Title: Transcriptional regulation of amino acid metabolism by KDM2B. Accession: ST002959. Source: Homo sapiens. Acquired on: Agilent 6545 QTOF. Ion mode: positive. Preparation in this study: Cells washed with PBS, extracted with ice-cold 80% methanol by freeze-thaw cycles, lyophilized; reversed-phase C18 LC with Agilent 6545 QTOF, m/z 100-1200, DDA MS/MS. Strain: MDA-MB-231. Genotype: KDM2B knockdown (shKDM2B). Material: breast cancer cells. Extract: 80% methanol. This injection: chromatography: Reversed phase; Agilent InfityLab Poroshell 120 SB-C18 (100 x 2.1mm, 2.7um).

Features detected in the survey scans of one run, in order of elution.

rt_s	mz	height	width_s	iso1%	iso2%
454	927.877	2.4e5	4	-	-
454	928.078	1.8e5	4	-	-
454	791.907	1.4e6	6	123	-
454	679.208	1.2e6	6	-	-
454	679.066	1.1e6	6	-	-
454	149.117	1.0e6	5	8	-
454	950.889	9.9e5	6	-	-
454	678.923	8.6e5	6	8	-
454	949.888	8.2e5	6	-	-
454	679.351	6.5e5	6	-	-
454	594.434	5.7e5	6	-	-
454	1187.613	5.3e5	6	21	-
454	679.494	5.1e5	6	-	-
454	594.559	5.0e5	4	-	-
454	1187.361	4.4e5	6	117	-
454	678.780	3.4e5	6	45	-
454	679.638	2.8e5	6	-	-
454	1187.110	2.2e5	5	-	-
455	953.892	7.8e5	9	-	-
455	594.308	7.7e5	5	-	-
455	954.088	5.0e5	6	-	-
455	681.638	3.8e5	9	-	-
455	1188.109	3.6e5	6	-	-
455	360.212	2.8e5	4	-	-
455	954.290	2.8e5	5	-	-
456	953.690	1.0e6	9	-	-
456	795.077	5.0e5	9	-	-
456	795.241	3.1e5	5	-	-
456	407.252	2.0e5	4	44	-
456	244.154	1.9e5	52	-	-
456	456.237	1.6e5	4	81	-
456	437.239	6.8e5	4	26	-
456	103.131	2.5e5	79	-	-
456	596.559	1.9e5	11	-	-
458	548.827	1.9e5	4	52	-
458	985.704	1.6e5	5	-	-
459	261.036	1.9e5	4	-	-
459	595.935	4.7e5	6	56	-
459	1191.613	2.6e5	6	-	-
460	794.412	1.6e6	5	-	-
460	952.894	1.5e6	5	-	-
460	953.491	1.4e6	11	-	-
460	794.746	1.1e6	6	-	-
460	681.211	1.0e6	5	-	-
460	681.067	9.7e5	5	-	-
460	680.924	7.4e5	6	-	-
460	952.692	7.2e5	5	-	-
460	681.495	4.2e5	10	-	-
460	260.185	4.0e5	4	-	-
460	680.781	3.1e5	6	-	-
460	595.809	2.1e5	4	-	-
460	597.935	1.7e5	5	61	-
461	794.242	1.2e6	5	111	-
461	956.292	1.1e6	5	11	-
461	956.490	9.3e5	5	12	-
461	956.089	8.4e5	5	25	-
461	956.692	7.6e5	5	-	-
461	681.354	7.5e5	5	-	-
461	596.185	6.2e5	6	-	-
461	794.078	6.2e5	5	-	-
461	797.078	6.2e5	5	72	-
461	596.061	6.0e5	5	-	-
461	353.116	5.3e5	4	20	-
461	683.497	4.7e5	4	-	-
461	796.909	4.6e5	5	156	-
461	683.353	4.5e5	5	-	-
461	782.865	3.9e5	4	68	-
461	1191.115	3.8e5	6	-	-
461	598.185	3.5e5	4	-	-
461	955.891	3.5e5	4	92	-
461	683.209	3.1e5	5	-	-
461	683.638	2.9e5	4	-	-
461	596.309	2.8e5	11	-	-
461	1190.862	2.6e5	6	127	-
461	796.743	2.5e5	5	74	-
461	959.294	2.4e5	5	-	-
461	598.060	2.4e5	5	-	-
461	959.095	2.3e5	5	-	-
461	292.138	2.1e5	14	-	-
461	683.781	1.9e5	4	-	-
461	598.310	1.9e5	5	-	-
461	396.212	1.9e5	4	-	-
461	958.893	1.8e5	5	-	-
461	599.812	1.8e5	4	-	-
461	959.495	1.7e5	5	-	-
461	652.028	1.7e5	4	113	-
461	599.938	1.6e5	3	-	-
461	166.086	2.0e5	256	-	-
461	799.413	1.7e5	4	-	-
462	288.180	5.2e5	41	15	-
462	581.821	3.4e5	4	-	-
462	581.569	2.8e5	5	66	-
462	320.169	2.5e5	51	-	-
462	503.281	2.4e5	3	-	-
462	176.143	1.6e5	23	-	-
463	336.191	4.8e5	5	18	-
464	483.227	1.1e6	4	25	-
464	316.211	2.9e5	13	-	-
464	590.302	2.5e5	4	-	-
464	937.283	2.1e5	4	-	-
